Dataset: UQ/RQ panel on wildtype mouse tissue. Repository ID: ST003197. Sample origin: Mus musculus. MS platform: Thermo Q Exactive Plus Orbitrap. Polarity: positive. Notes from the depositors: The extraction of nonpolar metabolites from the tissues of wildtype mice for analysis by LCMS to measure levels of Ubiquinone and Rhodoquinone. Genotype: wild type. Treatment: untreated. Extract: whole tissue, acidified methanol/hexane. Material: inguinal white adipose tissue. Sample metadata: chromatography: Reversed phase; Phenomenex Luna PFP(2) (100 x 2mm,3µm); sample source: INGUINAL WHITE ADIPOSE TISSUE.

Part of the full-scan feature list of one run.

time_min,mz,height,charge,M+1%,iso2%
5.59,915.7,6.9e5,1,58,-
5.59,847.7,8.2e4,1,57,-
5.60,849.8,4.7e4,-,-,-
5.62,871.7,5.7e5,1,61,-
5.62,887.7,2.5e5,-,-,-
5.62,603.5,1.9e5,1,38,13
5.63,923.8,5.9e5,-,-,-
5.63,839.7,6.5e4,1,51,-
5.63,834.7,5.5e4,1,62,-
5.63,850.8,4.5e4,-,-,-
5.64,897.8,9.5e5,1,59,-
5.64,892.8,4.6e5,-,-,-
5.64,866.8,3.1e5,-,-,-
5.64,918.8,2.9e5,-,-,-
5.64,601.5,1.8e5,1,44,-
5.64,857.8,9.4e4,-,-,-
5.64,845.7,7.4e4,1,60,-
5.64,883.8,7.1e4,-,-,-
5.65,680.5,6.0e4,-,-,-
5.69,916.8,1.8e5,1,54,-
5.69,601.5,1.2e5,-,-,-
5.71,890.8,2.6e5,1,52,-
5.71,943.7,9.0e4,-,-,-
5.73,864.8,1.2e5,1,47,-
5.74,921.8,5.0e5,1,58,-
5.76,918.8,1.3e5,-,-,-
5.78,916.7,1.8e5,-,-,-
5.78,601.5,6.6e4,1,7,-
5.80,951.7,2.7e5,1,64,-
5.80,946.8,2.4e5,1,72,29
5.81,941.7,6.2e5,1,68,-
5.81,967.7,4.9e5,1,65,-
5.81,925.7,3.7e5,1,62,-
5.86,603.5,1.5e5,1,34,11
5.86,612.6,6.4e4,1,44,-
5.87,846.8,4.4e4,-,-,-
5.88,849.7,2.1e5,-,-,-
5.89,875.7,4.7e5,1,65,23
5.89,865.7,3.1e5,1,71,-
5.89,759.2,1.1e5,-,-,-
5.90,896.8,6.8e5,-,-,-
5.90,870.8,4.8e5,-,-,-
5.90,844.7,2.2e5,1,59,-
5.90,879.8,7.2e4,1,68,-
5.90,600.5,5.4e4,-,-,-
5.91,917.7,1.2e6,1,62,29
5.91,901.7,7.6e5,1,59,21
5.91,891.7,7.5e5,1,61,-
5.91,849.7,2.3e5,1,65,21
5.91,760.2,1.9e5,-,-,-
5.91,839.7,1.3e5,1,60,-
5.91,823.7,9.2e4,1,53,16
5.91,818.7,7.9e4,1,54,22
5.92,612.6,4.4e4,-,-,-
5.92,813.6,4.1e4,1,63,-
5.96,875.7,5.0e5,-,-,-
5.96,853.7,6.1e4,-,-,-
5.98,758.2,9.2e5,1,75,-
5.98,760.2,5.7e5,1,49,22
5.98,781.2,4.7e4,1,44,-
5.99,779.2,6.9e4,1,73,-
5.99,884.7,6.2e4,-,-,-
6.00,612.6,4.2e4,1,56,-
6.04,640.6,9.3e4,1,42,-
6.04,949.8,6.2e4,1,50,-
6.06,759.2,2.5e5,-,-,-
6.06,923.8,2.5e5,1,58,-
6.06,603.5,7.2e4,-,-,-
6.08,668.6,6.9e4,-,-,-
6.10,680.5,5.9e4,1,8,-
6.10,641.6,5.1e4,-,-,-
6.10,601.5,4.4e4,-,-,-
6.13,640.6,1.3e5,-,-,-
6.13,668.6,1.1e5,-,-,-
6.13,880.7,7.0e4,-,-,-
6.13,906.7,7.0e4,-,-,-
6.13,890.7,5.4e4,-,-,-
6.13,853.7,4.7e4,1,66,-
6.13,680.5,4.7e4,-,-,-
6.14,863.7,8.3e4,1,57,-
6.14,858.8,5.7e4,1,55,-
6.16,640.6,1.2e5,-,-,-
6.19,668.6,1.5e5,-,-,-
6.19,603.5,7.2e4,-,-,-
6.19,610.6,6.4e4,1,41,-
6.19,612.6,5.6e4,1,35,-
6.20,944.7,2.3e5,-,-,-
6.20,969.7,2.1e5,1,70,-
6.20,948.8,1.0e5,1,65,-
6.21,953.8,1.4e5,1,63,-
6.22,927.7,2.2e5,1,67,-
6.23,943.7,3.6e5,-,-,-
6.23,601.5,1.1e5,1,19,-
6.23,971.7,8.2e4,-,-,-
6.23,929.7,7.0e4,-,-,-
6.24,851.7,9.9e4,-,-,-
6.26,874.8,8.6e4,-,-,-
6.28,894.7,4.6e5,-,-,-
6.29,872.8,5.5e5,-,-,-
6.29,852.7,1.1e5,-,-,-
